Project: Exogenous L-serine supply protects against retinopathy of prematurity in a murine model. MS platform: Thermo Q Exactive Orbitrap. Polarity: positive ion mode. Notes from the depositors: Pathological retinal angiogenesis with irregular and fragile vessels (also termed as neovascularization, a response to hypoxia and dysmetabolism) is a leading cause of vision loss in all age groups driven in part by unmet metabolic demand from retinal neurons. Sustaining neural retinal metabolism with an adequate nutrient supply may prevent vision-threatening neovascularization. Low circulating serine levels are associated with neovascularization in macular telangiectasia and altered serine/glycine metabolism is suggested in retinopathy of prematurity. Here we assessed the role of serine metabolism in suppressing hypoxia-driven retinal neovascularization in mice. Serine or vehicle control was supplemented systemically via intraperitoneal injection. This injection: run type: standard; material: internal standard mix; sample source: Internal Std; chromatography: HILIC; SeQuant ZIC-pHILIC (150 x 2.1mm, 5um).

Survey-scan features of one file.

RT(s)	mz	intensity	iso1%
180	269.210	2.5e4	-
180	184.169	2.4e4	-
180	299.918	2.3e4	-
180	312.973	1.9e4	-
182	302.823	4.7e4	-
182	214.179	3.4e4	-
182	292.201	3.0e4	-
182	333.166	2.9e4	-
182	78.357	2.8e4	-
182	151.111	2.8e4	-
182	338.951	2.8e4	-
182	304.819	2.6e4	-
182	269.174	1.9e4	-
183	272.943	5.5e4	-
183	173.164	4.1e4	-
183	123.080	3.9e4	-
183	194.153	3.8e4	-
183	255.122	2.7e4	-
183	111.044	2.5e4	-
183	328.210	2.2e4	-
183	253.045	2.2e4	-
183	125.015	1.6e4	-
183	139.111	1.6e4	-
184	358.043	4.1e4	-
184	420.007	3.8e4	-
184	183.077	3.6e4	-
184	200.164	3.4e4	-
184	396.077	3.2e4	-
184	267.158	2.0e4	-
184	311.971	1.7e4	-
184	159.116	1.2e4	-
184	221.153	1.2e4	-
186	408.168	4.9e4	-
186	553.117	4.6e4	-
186	173.080	3.9e4	-
186	190.125	3.7e4	-
186	211.096	3.6e4	-
186	208.096	3.4e4	-
186	216.195	3.3e4	-
186	105.034	3.0e4	-
186	192.101	2.7e4	-
186	253.179	2.4e4	-
186	355.038	1.9e4	-
186	127.112	1.8e4	-
186	220.082	1.7e4	-
186	247.132	1.4e4	-
186	161.132	1.3e4	-
187	343.038	5.5e4	-
187	259.035	4.1e4	-
187	145.013	4.0e4	-
187	179.063	3.4e4	-
187	555.114	3.0e4	-
187	225.042	2.8e4	-
187	383.981	2.0e4	-
187	460.039	2.0e4	-
187	199.168	1.8e4	-
187	152.948	1.5e4	-
187	256.929	1.2e4	-
188	153.077	5.9e4	-
188	130.061	5.8e4	-
188	129.066	5.2e4	-
188	99.092	4.4e4	-
188	123.066	3.8e4	-
188	193.108	3.8e4	-
188	100.040	3.7e4	-
188	149.082	3.4e4	-
188	168.113	3.4e4	-
188	163.097	3.1e4	-
188	141.065	3.1e4	-
188	115.075	2.8e4	-
188	114.055	2.7e4	-
188	158.081	2.1e4	-
188	111.067	2.1e4	-
188	265.142	2.0e4	-
188	398.075	1.5e4	-
190	224.185	4.4e4	-
190	326.252	3.5e4	-
190	212.019	3.5e4	-
190	89.060	3.4e4	-
190	107.070	2.9e4	-
190	298.920	2.8e4	-
190	213.159	2.7e4	-
190	186.148	1.9e4	-
190	175.114	1.2e4	-
190	357.146	1.0e4	-
191	225.159	3.7e4	-
191	149.013	2.0e4	-
191	200.094	1.8e4	-
191	336.894	1.3e4	-
191	215.163	1.3e4	-
192	245.965	4.9e4	-
192	162.040	3.7e4	-
192	247.961	2.8e4	-
192	255.158	2.3e4	-
192	174.148	1.7e4	-
192	167.070	9.7e3	-
192	164.106	8.8e3	-
194	230.247	5.6e4	-
194	233.116	4.8e4	-
194	156.138	4.1e4	-
